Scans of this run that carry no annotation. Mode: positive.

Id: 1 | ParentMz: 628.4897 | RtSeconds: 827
Peak m/z   I(rel)
=====================
560.5000   100
150.1279   64
561.5026   32
326.1730   17
226.9476   16
562.5065   14
628.4811   13
625.4947   11
202.9893   10
357.1988   10
547.3810   9
285.1811   9
585.4670   9
354.0525   9
409.3256   9
415.0307   9
325.1797   8
354.9669   8
173.0728   8
226.8672   8
353.9102   8
511.3721   8
282.1442   8
341.2067   8
625.9023   8
158.9696   7
392.9361   7
324.2041   7
281.1541   7
218.9242   7
302.2157   7
359.2283   7
404.9060   7
422.8725   7
347.2884   7
564.8677   7
//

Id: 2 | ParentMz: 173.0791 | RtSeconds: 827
Peak m/z   I(rel)
=====================
173.0776   100
135.1017   12
158.0975   9
147.0928   7
//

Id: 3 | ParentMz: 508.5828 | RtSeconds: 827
Peak m/z   I(rel)
=====================
508.5813   100
466.3702   12
465.3682   9
246.0236   6
464.3936   6
229.1046   6
184.8876   5
256.3021   5
449.3522   5
421.3513   5
441.2958   5
506.4919   5
200.9529   5
257.2716   5
163.0937   5
286.9079   4
506.5591   4
173.0912   4
505.3549   4
467.6975   4
222.8593   4
270.3101   4
464.5222   4
399.2458   4
493.5066   4
458.4342   3
466.0935   3
504.8763   3
464.6552   2
//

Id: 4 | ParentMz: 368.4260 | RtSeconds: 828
Peak m/z   I(rel)
=====================
368.4259   100
184.0820   11
249.1363   9
366.1434   9
191.1558   8
175.0316   8
330.2384   8
201.1420   8
215.0672   8
303.9100   7
161.9975   7
366.7735   6
239.2717   6
288.1531   5
270.0189   5
366.0459   4
//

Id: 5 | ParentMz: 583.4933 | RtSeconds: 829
Peak m/z   I(rel)
=====================
583.4912   100
226.9523   14
581.8992   9
136.0040   7
380.3279   7
349.9638   6
326.2253   6
542.5630   6
580.4359   6
120.0918   6
267.2104   6
562.0472   6
243.9395   6
256.9014   5
266.8527   5
284.2877   5
319.9722   5
490.9896   5
523.6047   5
251.2295   5
303.1366   5
299.1600   5
581.4048   5
95.0836    5
309.9977   5
432.9791   5
536.5787   5
507.2220   4
540.9371   4
447.3167   4
419.1480   4
151.1268   4
150.1278   4
581.4739   4
158.9620   4
270.9811   4
//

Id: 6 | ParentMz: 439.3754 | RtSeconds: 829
Peak m/z   I(rel)
=====================
439.3742   100
437.3569   12
405.3330   12
269.1855   10
257.1981   10
422.3444   10
421.3593   10
176.0678   9
259.0943   9
175.1052   8
304.9794   8
174.1243   8
226.9511   8
302.9842   8
348.2793   8
235.9247   7
297.2438   7
437.2384   7
233.9023   6
335.9117   6
175.0315   6
216.9274   6
329.2589   6
253.2018   5
437.3244   5
305.8489   5
435.3220   5
400.9813   4
//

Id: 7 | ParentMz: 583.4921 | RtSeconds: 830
Peak m/z   I(rel)
=====================
583.4905   100
580.4707   7
536.5705   7
243.9425   6
223.0463   6
158.9607   5
387.8867   5
447.9102   5
581.4660   5
311.1480   5
244.9787   4
252.8755   4
282.1474   4
376.9392   4
437.3380   4
448.9514   4
318.2619   4
437.4171   4
256.1557   4
305.1635   4
581.8797   4
311.0111   4
379.9207   4
217.2205   4
270.9810   4
580.6609   4
581.5821   4
495.3604   4
522.5848   4
539.5953   4
150.1229   4
315.0074   4
537.5813   4
257.1182   4
336.9190   4
581.6397   4
//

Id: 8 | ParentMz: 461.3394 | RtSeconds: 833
Peak m/z   I(rel)
=====================
461.3410   100
459.3180   22
442.2886   18
107.9696   15
158.9644   14
190.9716   14
201.9529   13
243.9460   13
418.3012   13
459.4098   13
135.0022   12
265.9596   12
254.1719   12
420.3878   12
431.2873   12
403.2604   12
394.3974   11
458.5026   11
129.9820   11
459.1889   10
216.1018   10
309.9875   10
458.6646   10
419.3194   9
445.3703   9
157.0633   8
341.3430   8
443.3237   8
458.4557   8
281.1424   7
459.2742   7
459.4705   6
434.3098   6
//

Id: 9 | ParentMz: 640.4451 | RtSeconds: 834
Peak m/z   I(rel)
=====================
640.4449   100
325.2126   28
638.5995   26
158.9646   24
359.2137   24
311.2958   22
218.9166   20
637.4647   20
312.2059   18
352.8910   18
283.2585   17
420.8915   16
147.1194   15
336.9283   15
574.9832   15
429.2727   14
599.4863   14
496.4465   13
506.0622   13
109.1016   13
240.2024   13
245.1971   13
340.2152   13
600.4321   12
226.9783   12
555.4053   12
220.1669   12
269.9536   12
335.2448   12
405.8463   12
638.4287   12
325.1869   12
497.4512   12
506.8953   12
628.1617   12
631.7782   12
//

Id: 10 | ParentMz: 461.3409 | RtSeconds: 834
Peak m/z   I(rel)
=====================
461.3363   100
459.4737   18
459.2686   16
417.3125   15
265.2621   13
376.9434   13
242.2826   13
265.9578   12
158.9846   12
154.0771   11
459.4124   11
394.2945   11
420.3256   10
226.9609   10
459.3211   10
302.8076   9
391.2775   9
200.9545   9
260.9429   9
135.0009   9
255.9709   9
418.2840   9
243.9459   9
213.0842   8
457.2972   8
258.9182   8
158.9671   7
220.1373   7
255.9358   7
283.1916   7
304.2049   7
419.3274   7
423.2162   7
394.8954   7
419.2907   6
256.9685   6
//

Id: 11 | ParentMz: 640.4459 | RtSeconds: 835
Peak m/z   I(rel)
=====================
640.4457   100
226.9512   44
638.5793   20
200.9529   17
496.4490   15
133.9831   14
357.2044   14
118.1543   13
325.2089   12
343.2133   12
574.5773   12
638.4468   12
598.0690   12
341.2017   12
358.1914   11
373.1701   11
322.1583   11
189.1414   11
359.2279   11
352.9059   11
430.9235   11
435.2350   11
157.0982   10
158.9671   10
361.2412   10
638.3983   10
497.4385   10
339.1974   10
436.9473   10
362.3087   9
620.3992   9
283.2668   9
284.2705   9
326.8943   9
437.8691   9
467.3790   9
//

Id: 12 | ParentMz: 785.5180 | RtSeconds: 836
Peak m/z   I(rel)
=====================
785.5168   100
184.0691   51
718.4678   23
150.1239   21
336.9211   18
783.5832   18
783.0251   17
455.1423   16
719.8561   15
717.6106   14
106.9463   13
265.1942   13
783.5367   13
186.0803   13
279.1206   12
285.2250   12
136.1109   12
426.4036   12
754.4793   11
468.4039   11
302.1952   10
379.9170   10
192.0981   10
777.9522   10
226.9489   10
715.6360   10
551.4960   9
631.4332   9
653.8175   9
669.9766   9
762.4883   9
217.1051   9
347.2179   9
372.8705   9
578.3383   9
281.1191   8
//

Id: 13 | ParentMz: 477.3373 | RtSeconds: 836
Peak m/z   I(rel)
=====================
477.3315   100
475.4716   68
270.9745   46
135.0041   34
256.2649   33
269.2250   27
340.9057   25
474.4732   25
436.3196   23
326.3478   22
475.4065   21
153.0069   21
271.9783   20
343.1509   19
283.0947   18
284.2910   18
460.3242   18
312.0865   18
158.9571   16
353.0200   16
272.9441   15
449.2934   15
216.9306   15
251.0405   15
248.9857   14
200.9530   14
202.9866   14
184.8877   13
474.4058   13
305.8666   11
439.3596   10
//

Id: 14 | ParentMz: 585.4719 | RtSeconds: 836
Peak m/z   I(rel)
=====================
585.4706   100
583.4900   49
226.9453   22
380.9522   16
299.1671   14
158.9650   14
107.9647   13
161.1224   12
379.9364   12
558.3737   12
150.1258   12
274.8775   12
303.1889   12
582.8651   12
582.2887   12
375.9204   11
583.4230   11
313.9703   11
417.8130   11
311.9304   10
315.0044   10
394.4330   10
582.3799   10
391.8799   10
314.1748   9
321.9334   9
119.0842   9
242.9213   9
545.4927   9
537.5178   9
135.0033   8
386.1841   8
461.3452   8
355.0497   8
435.9123   8
437.8674   8
//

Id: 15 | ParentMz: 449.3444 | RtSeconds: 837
Peak m/z   I(rel)
=====================
449.3397   100
187.0725   58
158.9648   48
226.9519   38
225.0934   33
168.1987   32
446.3375   32
253.1357   31
213.0990   29
223.1241   29
111.1149   27
182.0707   27
152.0607   27
213.0090   27
107.9689   26
226.0978   26
147.1123   24
181.0464   24
228.2410   23
169.1939   23
221.1308   22
312.3363   22
212.0805   22
141.1678   22
243.9437   22
284.2915   22
447.3516   22
172.0848   21
185.0583   21
211.0760   21
241.1257   20
381.1790   20
171.0805   20
175.9519   20
226.1846   20
311.9254   20
//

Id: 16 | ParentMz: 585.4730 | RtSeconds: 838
Peak m/z   I(rel)
=====================
585.4684   100
243.9410   17
445.2447   11
186.1429   10
359.2359   9
158.9638   9
379.9189   9
151.1319   8
315.1918   8
583.4894   8
328.2419   8
255.2044   8
301.1653   8
399.2224   8
175.0344   7
311.9250   7
423.3805   7
431.2670   7
488.8891   7
583.4429   7
523.3414   7
369.3589   7
107.9655   7
451.3463   7
517.3353   6
583.3958   6
252.9932   6
352.8931   6
150.1281   6
583.2452   6
300.2369   6
361.9494   6
537.5273   6
582.3948   6
583.5528   6
244.9762   5
//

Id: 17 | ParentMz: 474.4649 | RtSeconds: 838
Peak m/z   I(rel)
=====================
474.4617   100
135.0035   35
472.4099   30
270.9782   28
200.9499   22
471.4803   16
138.0076   13
218.9197   13
202.9641   12
435.3643   12
472.4877   11
304.9764   11
336.9361   11
173.0757   11
472.3450   10
413.2736   10
206.1492   10
431.3373   10
411.3702   9
419.2383   9
226.9486   9
272.9870   9
235.2042   8
470.8237   8
405.2936   8
455.2870   8
136.8550   8
153.0020   7
433.3401   6
428.2388   6
234.1828   6
451.3505   6
//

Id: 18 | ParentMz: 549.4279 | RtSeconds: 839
Peak m/z   I(rel)
=====================
549.4268   100
508.5483   13
547.4501   10
280.9092   10
298.3420   8
150.9754   7
546.4819   7
95.0838    7
147.1220   7
127.1457   7
546.3674   7
134.9988   7
547.3401   7
181.0827   7
488.4361   7
262.1503   6
270.9784   6
489.4174   6
405.3137   6
497.2770   6
452.4802   6
490.4350   6
479.3869   6
490.3909   6
295.3225   5
379.3047   5
161.1250   5
189.1609   5
271.9785   5
479.3390   5
508.3891   5
547.3932   5
547.8524   5
243.9479   5
547.9222   5
270.2254   5
//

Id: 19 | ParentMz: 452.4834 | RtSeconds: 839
Peak m/z   I(rel)
=====================
452.4800   100
256.2646   13
228.2362   12
184.1283   11
208.0998   10
449.3384   9
130.0707   8
450.3406   8
179.1821   7
282.9610   7
367.2621   7
216.9337   6
186.1864   6
227.1735   6
229.2379   6
248.1042   6
147.0447   6
308.9340   6
382.8712   6
95.0897    6
137.0973   5
368.2735   5
270.2745   5
216.9132   5
200.1950   4
346.1365   4
413.2697   4
257.2625   4
381.2918   4
417.3294   3
450.6574   3
//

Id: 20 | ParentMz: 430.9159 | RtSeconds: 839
Peak m/z   I(rel)
=====================
226.9522   100
158.9665   32
109.1038   19
374.3481   17
362.9330   16
311.2892   14
429.3679   14
373.3283   13
150.1281   12
291.0934   12
429.3268   12
238.9058   11
227.9604   11
296.9425   11
362.0215   10
365.1370   10
428.3042   10
364.8936   9
386.3488   9
261.2166   8
//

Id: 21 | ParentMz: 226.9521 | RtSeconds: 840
Peak m/z   I(rel)
=====================
212.1357   100
121.0996   79
90.9762    68
128.1440   65
199.1770   60
153.1400   58
185.1072   55
159.9651   47
158.9623   44
//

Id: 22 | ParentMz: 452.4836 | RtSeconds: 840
Peak m/z   I(rel)
=====================
452.4822   100
228.2339   19
450.2943   10
256.2592   8
271.2799   8
218.9169   7
158.9673   7
201.2044   7
449.3783   7
338.2911   6
450.3497   6
285.2925   6
188.0786   6
382.8635   6
158.1554   6
450.1676   6
265.9664   5
184.8960   5
226.9516   5
448.4127   4
312.3189   4
207.0847   4
//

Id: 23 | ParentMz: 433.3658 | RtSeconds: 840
Peak m/z   I(rel)
=====================
433.3664   100
226.9521   29
430.3667   17
158.9623   16
377.0210   10
90.9799    10
430.3213   10
393.2881   9
132.9877   8
241.0146   8
173.1386   8
430.8664   8
364.9583   7
296.2091   7
373.3553   6
362.9309   6
431.1763   6
430.4369   5
431.3871   5
//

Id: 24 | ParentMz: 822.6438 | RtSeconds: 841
Peak m/z   I(rel)
=====================
822.6431   100
226.9482   25
819.4984   14
310.0054   12
619.4489   12
137.1346   12
480.9395   12
404.9012   12
410.8619   12
552.1838   12
473.2756   11
159.9683   11
299.0175   11
150.1281   11
158.9573   11
270.9752   11
373.9285   11
753.1141   11
207.9563   11
667.9389   11
661.5557   10
175.9546   10
184.0743   10
818.6782   10
756.5355   10
447.8990   10
243.9390   9
420.3435   9
424.2042   9
493.2687   9
218.9169   9
304.9974   9
818.5472   9
260.9498   9
365.1408   9
488.4274   9
//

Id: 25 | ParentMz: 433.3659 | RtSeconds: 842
Peak m/z   I(rel)
=====================
433.3652   100
226.9533   52
158.9632   27
431.3408   14
227.0202   13
389.0797   10
430.3579   9
150.1230   9
97.1010    8
417.3086   8
373.1929   8
184.8850   8
315.0537   8
362.9241   8
200.9530   7
298.2090   7
406.2153   6
227.9538   6
255.1247   5
419.1564   5
431.2915   4
//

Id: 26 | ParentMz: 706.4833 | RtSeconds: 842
Peak m/z   I(rel)
=====================
706.4776   100
704.5712   65
430.9144   33
184.0740   32
563.5421   29
135.1097   28
227.9598   28
158.9687   26
240.2733   26
619.6413   25
136.0064   22
566.8956   22
648.7789   22
309.9839   22
336.9261   22
476.3974   22
640.8347   22
334.1779   22
341.1703   22
496.7839   22
150.1295   21
249.1458   21
308.2869   21
136.1132   21
196.1214   21
379.8626   20
429.3593   20
174.0745   19
226.9527   19
619.9435   19
498.8976   19
558.5240   19
379.9130   18
446.8836   18
200.9501   17
345.2259   17
//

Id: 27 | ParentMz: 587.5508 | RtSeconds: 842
Peak m/z   I(rel)
=====================
587.5449   100
585.4750   27
549.4232   19
150.1259   19
152.0703   13
584.5094   13
265.9531   12
255.9296   10
282.9540   10
299.1558   9
397.3474   9
434.9446   9
548.6113   9
317.2371   9
250.9270   8
386.9119   8
226.9473   8
585.3881   8
250.2213   8
218.9140   8
386.1880   8
437.8840   8
585.3517   8
305.1812   8
352.8891   7
519.4193   7
345.3368   7
585.5410   7
253.0785   7
315.0078   7
523.2863   7
536.8442   7
584.5576   7
303.2062   7
216.9231   6
301.1857   6
//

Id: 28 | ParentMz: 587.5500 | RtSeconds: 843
Peak m/z   I(rel)
=====================
587.5469   100
585.4684   21
270.9715   13
150.1264   10
247.0204   9
554.3691   8
217.2032   8
245.1161   7
285.0031   7
356.2468   7
301.1408   6
552.2672   6
275.1283   6
387.1934   6
233.1938   6
355.2479   6
550.4277   6
374.1820   6
376.3294   6
243.9428   6
286.2509   6
386.2075   6
217.9283   5
538.9258   5
324.2837   5
302.2124   5
420.8858   5
574.9926   5
430.9360   5
501.2518   5
584.4420   4
//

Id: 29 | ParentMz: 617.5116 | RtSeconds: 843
Peak m/z   I(rel)
=====================
617.5134   100
615.4777   62
173.0743   55
226.9560   39
558.0302   38
573.4713   32
267.9463   31
392.0610   30
557.1655   29
125.9879   28
391.9388   27
200.9445   26
530.4628   26
255.1596   25
160.9657   25
559.4650   25
409.7769   24
579.3292   24
615.9411   24
331.9514   23
549.4195   23
614.4609   23
329.2411   22
414.0017   22
482.5331   22
615.2334   22
96.9147    22
107.0821   22
107.9675   21
615.5393   21
325.1623   21
331.1940   21
379.9160   21
560.4257   20
615.4325   20
136.1062   19
//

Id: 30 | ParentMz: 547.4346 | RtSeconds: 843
Peak m/z   I(rel)
=====================
547.4323   100
545.4854   54
545.3645   51
150.1255   45
508.5369   28
544.4291   26
226.9512   26
489.4080   26
298.3585   25
489.2935   25
527.3140   25
172.1656   24
544.4796   24
320.8523   23
364.8970   23
246.9207   23
481.0959   22
149.1006   21
204.9819   20
265.2168   20
476.9666   20
421.3513   19
481.3186   19
487.3980   19
545.4131   19
489.5269   18
150.1547   18
243.9428   18
270.9715   18
352.8816   17
545.5857   17
375.2761   17
419.2949   17
//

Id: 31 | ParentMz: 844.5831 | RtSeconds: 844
Peak m/z   I(rel)
=====================
844.5737   100
842.5244   34
774.6299   21
117.0901   17
151.1317   17
824.7032   17
353.0795   16
362.9225   16
569.0519   16
270.9688   16
217.1092   15
664.6240   15
393.1451   15
815.0486   15
268.9472   15
587.3705   15
320.9448   14
547.4927   14
185.0743   14
406.9453   14
712.9093   14
252.2621   14
775.9377   14
754.8668   14
472.3399   13
662.6534   13
618.5019   13
504.9476   13
603.5029   13
773.6099   13
831.1373   13
315.0111   12
704.1631   12
459.1672   12
688.4715   12
781.6360   12
//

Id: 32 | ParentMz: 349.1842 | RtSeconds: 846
Peak m/z   I(rel)
=====================
349.1827   100
216.9186   12
309.2167   11
306.0960   10
265.9691   9
146.9937   9
329.1649   9
347.1028   9
284.8080   8
347.2512   8
347.3253   8
217.0857   7
347.1621   7
302.1879   6
147.9532   6
345.2107   5
//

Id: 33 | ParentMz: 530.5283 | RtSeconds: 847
Peak m/z   I(rel)
=====================
530.5256   100
226.9529   27
528.5555   17
528.4290   13
449.0021   13
135.0009   11
380.9532   11
463.3477   11
265.9595   10
527.4307   9
324.0041   9
379.9206   9
255.2072   8
502.2146   8
489.8218   8
216.9187   8
326.9447   8
396.9229   8
482.3538   7
493.3563   7
351.7048   7
528.6079   7
484.3753   7
490.3857   7
326.9051   7
397.2838   7
488.3345   6
528.5258   6
257.9296   6
129.9842   6
506.4113   6
386.2895   6
336.9339   5
270.9812   5
//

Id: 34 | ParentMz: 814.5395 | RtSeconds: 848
Peak m/z   I(rel)
=====================
150.1261   100
814.5311   65
811.6129   17
151.1327   16
265.9697   12
186.0637   11
294.9426   10
152.1341   10
503.3570   10
508.8730   10
356.9382   10
471.9292   10
184.0743   10
792.0284   9
462.8637   9
699.4552   9
812.6588   9
148.9813   9
776.9750   9
469.2999   9
561.3777   9
217.1062   8
542.4380   8
175.9570   8
665.4839   8
744.5897   8
810.5767   8
810.6560   8
185.9879   8
216.9275   8
272.9505   8
674.7754   8
135.1050   7
307.1765   7
472.8895   7
555.4614   7
//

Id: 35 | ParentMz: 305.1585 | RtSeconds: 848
Peak m/z   I(rel)
=====================
305.1578   100
303.2059   7
241.9759   6
149.0956   6
263.0721   5
129.9842   4
302.8664   4
289.1538   2
//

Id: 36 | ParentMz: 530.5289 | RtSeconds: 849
Peak m/z   I(rel)
=====================
530.5258   100
135.0055   13
200.9564   11
406.9533   8
90.9741    7
211.0641   7
527.4151   7
465.2290   6
527.3822   6
158.9655   6
396.8911   5
527.4644   5
528.4018   5
326.9841   5
337.8440   5
362.9263   5
489.3328   5
213.0057   5
226.9550   5
123.0718   4
254.2447   4
268.2068   4
329.1939   4
270.9746   4
265.9659   4
326.9050   4
363.2069   4
528.5528   4
327.9421   3
365.1325   3
464.3462   3
//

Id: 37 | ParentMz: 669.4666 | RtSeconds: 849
Peak m/z   I(rel)
=====================
669.4634   100
283.2655   32
511.3679   31
396.9202   27
600.8852   27
533.7679   26
567.3583   24
162.0557   24
430.9440   23
197.9706   23
218.9164   22
633.9105   21
532.8992   21
622.0260   20
647.7525   20
226.9542   20
666.4457   20
512.4167   20
667.5929   19
649.6303   19
244.9885   19
339.1878   19
498.2795   19
517.4521   19
628.9994   19
667.4449   19
587.0425   18
624.9878   18
413.1839   18
464.9167   18
604.8731   18
629.4319   18
311.3027   17
357.1998   17
189.1441   17
335.2263   17
//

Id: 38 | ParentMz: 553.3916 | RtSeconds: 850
Peak m/z   I(rel)
=====================
550.6279   100
553.3904   90
551.6293   74
313.1810   31
508.5457   16
509.5424   12
551.3410   10
551.3998   9
551.0134   8
551.5575   8
226.9511   8
211.0265   8
326.1713   8
283.1245   7
348.0713   7
238.9546   7
551.4357   7
265.9561   7
267.1584   7
296.3386   7
315.1810   7
271.2728   6
298.3419   6
420.8874   6
483.3813   6
550.4863   6
551.4866   6
551.2944   6
392.4785   6
255.9324   6
536.4842   6
446.9758   6
550.8787   6
299.3370   5
417.8614   5
489.4165   5
//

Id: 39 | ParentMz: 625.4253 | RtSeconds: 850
Peak m/z   I(rel)
=====================
622.0281   100
200.9525   44
623.0283   42
625.4195   33
539.9979   25
623.4006   19
150.1254   18
340.1964   16
420.8867   16
324.2001   14
325.1768   13
559.0316   13
491.9271   12
158.9607   11
204.9732   11
422.8803   11
622.3929   11
267.9429   11
323.1979   10
216.9245   10
342.2111   10
406.9413   10
372.9431   10
449.3351   10
582.4610   10
123.0387   9
218.9164   9
310.1624   9
309.9662   9
411.9832   9
130.9959   9
166.1296   9
349.9601   9
477.9893   9
623.5272   9
345.2441   9
//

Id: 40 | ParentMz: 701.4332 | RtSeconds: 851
Peak m/z   I(rel)
=====================
701.4295   100
158.9630   22
563.5288   14
226.9516   14
631.5281   11
699.4843   10
286.8540   10
588.3022   9
150.1301   9
364.2624   9
554.3599   9
646.3388   9
213.1192   8
335.2047   8
643.5429   8
129.9934   8
294.8675   8
669.4510   8
686.7238   8
361.1884   8
583.4705   8
612.9288   8
681.4819   8
164.0049   8
379.2345   8
437.7840   8
676.4569   8
699.4130   8
698.5896   7
618.5469   7
518.4082   7
244.1667   7
265.9661   7
362.9294   7
661.4524   7
296.9078   7
//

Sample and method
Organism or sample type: Veillonella sp. 6127
Acquired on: maXis
Material: biofilm extract
Study: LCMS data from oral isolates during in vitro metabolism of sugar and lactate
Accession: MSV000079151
